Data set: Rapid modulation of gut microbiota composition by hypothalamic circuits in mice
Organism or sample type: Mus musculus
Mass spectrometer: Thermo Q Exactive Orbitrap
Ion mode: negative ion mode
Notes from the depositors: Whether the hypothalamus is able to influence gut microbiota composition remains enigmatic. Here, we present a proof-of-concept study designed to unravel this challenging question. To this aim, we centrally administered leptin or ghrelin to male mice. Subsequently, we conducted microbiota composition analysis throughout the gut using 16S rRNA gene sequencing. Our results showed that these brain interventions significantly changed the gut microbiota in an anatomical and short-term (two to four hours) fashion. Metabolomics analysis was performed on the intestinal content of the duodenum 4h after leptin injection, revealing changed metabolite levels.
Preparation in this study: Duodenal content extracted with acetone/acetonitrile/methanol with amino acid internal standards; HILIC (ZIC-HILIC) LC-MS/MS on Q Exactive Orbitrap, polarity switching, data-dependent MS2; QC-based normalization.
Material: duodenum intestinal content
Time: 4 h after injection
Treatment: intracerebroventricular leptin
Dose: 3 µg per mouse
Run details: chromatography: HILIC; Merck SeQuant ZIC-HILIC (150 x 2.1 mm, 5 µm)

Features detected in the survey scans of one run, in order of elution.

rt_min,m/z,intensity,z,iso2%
14.41,181.9482,5.9e4,-,-
14.41,174.0030,5.6e4,-,-
14.41,181.9387,5.1e4,-,-
14.41,184.0736,3.7e4,-,-
14.41,666.1630,3.6e4,-,-
14.41,118.0061,3.3e4,-,-
14.41,139.0525,2.7e4,-,-
14.46,157.0129,1.3e5,-,-
14.46,126.0210,4.5e4,-,-
14.46,387.2252,3.3e4,-,-
14.46,286.1407,2.8e4,-,-
14.51,147.0311,9.1e4,-,-
14.51,324.1678,8.9e4,-,-
14.51,94.0122,5.6e4,-,-
14.57,188.9338,3.0e4,-,-
14.62,91.0282,3.3e5,-,-
14.62,90.9817,3.1e5,-,-
14.62,245.0543,2.6e5,-,-
14.62,296.0516,1.9e5,-,-
14.62,218.0360,1.6e5,-,-
14.62,274.0697,1.4e5,-,-
14.62,122.9866,1.3e5,-,-
14.62,255.0097,9.0e4,-,-
14.62,479.1172,8.5e4,-,-
14.62,428.1210,8.2e4,-,-
14.62,272.0903,5.2e4,-,-
14.62,133.0103,5.0e4,-,-
14.62,137.0468,3.6e4,-,-
14.62,214.0490,3.0e4,-,-
14.67,411.1304,6.5e5,1,-
14.67,594.1965,1.2e5,-,-
14.67,280.0354,1.1e5,-,-
14.67,317.0101,8.5e4,-,-
14.67,220.0328,6.0e4,-,-
14.67,310.9320,4.1e4,-,-
14.67,78.9593,2.9e4,-,-
14.67,311.2229,2.9e4,-,-
14.73,228.9990,1.8e5,-,-
14.78,178.0519,3.4e4,-,-
14.83,267.1459,5.6e5,-,-
14.83,90.9810,4.1e5,-,-
14.83,330.1418,1.6e5,-,-
14.83,169.0630,4.7e4,-,-
14.83,175.0732,4.7e4,-,-
14.83,125.0005,4.0e4,-,-
14.83,189.0776,3.2e4,-,-
14.89,253.1306,3.6e5,-,-
14.89,320.1729,1.5e5,-,-
14.94,354.1785,6.1e5,-,-
14.94,146.9671,6.0e5,-,-
14.94,372.2255,4.5e5,-,-
14.94,329.2196,1.5e5,-,-
14.94,363.2040,1.2e5,-,-
14.94,176.0395,4.6e4,-,-
14.94,182.9774,3.6e4,-,-
14.94,277.1226,2.5e4,-,-
14.94,269.0879,2.4e4,-,-
14.99,91.0273,4.4e5,-,-
14.99,393.2141,1.2e5,-,-
14.99,348.0140,7.0e4,-,-
14.99,103.0048,5.8e4,-,-
14.99,190.0190,5.2e4,-,-
14.99,171.0672,4.3e4,-,-
15.05,102.0205,3.2e5,-,-
15.05,280.0260,2.3e5,-,-
15.05,377.9936,2.1e5,-,-
15.05,112.9386,1.3e5,-,-
15.05,182.9809,1.0e5,-,-
15.05,88.9886,7.6e4,-,-
15.05,114.0208,6.0e4,-,-
15.05,189.0889,5.2e4,-,-
15.05,114.9911,5.2e4,-,-
15.05,190.0553,4.4e4,-,-
15.05,399.9762,4.4e4,-,-
15.05,119.0362,4.3e4,-,-
15.05,172.0625,4.0e4,-,-
15.10,216.9099,7.0e5,-,-
15.10,98.9568,3.9e5,-,-
15.10,164.9485,3.8e5,-,-
15.10,174.9383,3.6e5,-,-
15.10,132.8691,3.0e5,-,-
15.10,194.9376,2.1e5,-,-
15.10,134.8664,1.8e5,-,-
15.10,314.8768,1.6e5,-,-
15.10,83.0256,9.3e4,-,-
15.10,124.9852,9.0e4,-,-
15.10,232.8837,8.0e4,-,-
15.10,130.0407,4.8e4,-,-
15.10,129.0334,4.7e4,-,-
15.15,292.1666,3.8e5,-,-
15.15,196.8856,6.6e4,-,-
15.15,191.0204,5.4e4,-,-
15.15,217.1199,5.0e4,-,-
15.15,183.0048,3.5e4,-,-
15.15,187.0732,3.0e4,-,-
15.21,181.9387,2.2e5,-,-
15.21,232.9317,1.2e5,-,-
15.21,194.1042,8.2e4,-,-
15.21,159.9664,6.9e4,-,-
15.21,92.0351,6.0e4,-,-
15.21,96.0100,5.7e4,-,-
15.21,186.9303,4.5e4,-,-
15.21,387.2248,3.5e4,-,-
15.26,92.0107,1.1e5,-,-
15.26,154.9199,5.3e4,-,-
15.26,450.2861,3.4e4,-,-
15.31,90.9814,4.0e5,-,-
15.31,248.9219,2.4e5,-,-
15.31,286.1883,1.8e5,-,-
15.31,324.1681,1.8e5,-,-
15.31,175.0258,1.4e5,-,-
15.31,136.8642,9.1e4,-,-
15.31,255.0294,6.3e4,-,-
15.31,116.0729,5.0e4,-,-
15.31,445.0534,4.9e4,-,-
15.31,233.9305,4.6e4,-,-
15.31,158.0470,2.5e4,-,-
15.37,380.1215,3.5e5,-,-
15.37,317.1256,2.8e5,-,-
15.37,130.9586,6.9e4,-,-
15.37,346.0561,4.4e4,-,-
15.37,392.2155,3.9e4,-,-
15.37,84.9437,3.9e4,-,-
15.42,144.0466,5.0e4,-,-
15.42,198.0892,4.0e4,-,-
15.42,138.0321,3.7e4,-,-
15.42,180.9007,3.7e4,-,-
15.42,267.9525,3.2e4,-,-
15.42,401.2915,3.2e4,-,-
15.42,154.0587,3.0e4,-,-
15.48,91.0283,3.8e5,-,-
15.48,182.9825,1.8e5,-,-
15.53,258.1820,7.6e5,1,-
15.53,345.2147,1.2e5,-,-
15.53,321.1779,8.5e4,-,-
15.53,315.2040,8.3e4,-,-
15.53,162.9835,4.4e4,-,-
15.53,115.0162,3.0e4,-,-
15.53,185.0131,2.6e4,-,-
15.58,354.1784,9.2e4,-,-
15.58,126.0210,4.6e4,-,-
15.58,171.0073,3.0e4,-,-
15.64,187.8618,3.2e5,-,-
15.64,119.9483,1.4e5,-,-
15.64,221.9033,4.9e4,-,-
15.64,137.0468,4.3e4,-,-
15.64,269.0881,3.9e4,-,-
15.64,135.0463,2.9e4,-,-
15.69,91.0284,3.3e5,-,-
15.69,214.8806,1.2e5,-,-
15.69,180.9740,1.0e5,-,-
15.69,213.1251,5.8e4,-,-
15.74,160.8431,2.1e5,-,-
15.74,189.8588,1.8e5,-,-
15.74,381.1897,8.5e4,-,-
15.74,164.8371,8.1e4,-,-
15.74,226.9665,7.1e4,-,-
15.74,130.9849,6.4e4,-,-
15.74,121.9453,6.3e4,-,-
15.74,175.9697,6.1e4,-,-
15.74,197.9637,5.9e4,-,-
15.74,438.2109,4.9e4,-,-
15.74,248.9604,4.7e4,-,-
15.74,310.9317,4.6e4,-,-
15.74,181.9481,4.2e4,-,-
15.74,185.0574,3.9e4,-,-
15.74,450.2860,3.6e4,-,-
15.74,199.1096,3.3e4,-,-
15.74,165.0570,2.8e4,-,-
15.80,253.1307,8.8e5,-,-
15.80,158.9796,6.2e5,1,19
15.80,68.9958,3.6e5,-,-
15.80,316.1264,3.5e5,-,-
15.80,235.9539,2.1e5,-,-
15.80,164.9581,7.6e4,-,-
15.80,453.2857,5.8e4,-,-
15.80,254.0154,5.5e4,-,-
15.80,144.9246,3.7e4,-,-
15.80,197.8905,3.3e4,-,-
15.80,148.9508,3.0e4,-,-
15.85,340.1629,3.2e5,-,-
15.85,182.9977,1.1e5,-,-
15.85,386.2412,9.8e4,-,-
15.85,102.9578,8.4e4,-,-
15.85,189.9325,6.7e4,-,-
15.85,207.9193,5.8e4,-,-
15.85,217.9922,5.2e4,-,-
15.85,235.9265,4.5e4,-,-
15.85,139.0049,4.4e4,-,-
15.85,178.0520,3.5e4,-,-
15.85,159.8798,3.5e4,-,-
15.85,69.0095,3.3e4,-,-
15.85,211.9140,2.5e4,-,-
15.91,129.9770,3.3e5,-,-
15.91,162.8403,2.2e5,-,-
15.91,359.2302,1.1e5,-,-
15.91,416.2514,1.0e5,-,-
15.91,345.2149,9.8e4,-,-
15.91,137.0256,6.8e4,-,-
15.91,258.9156,5.7e4,-,-
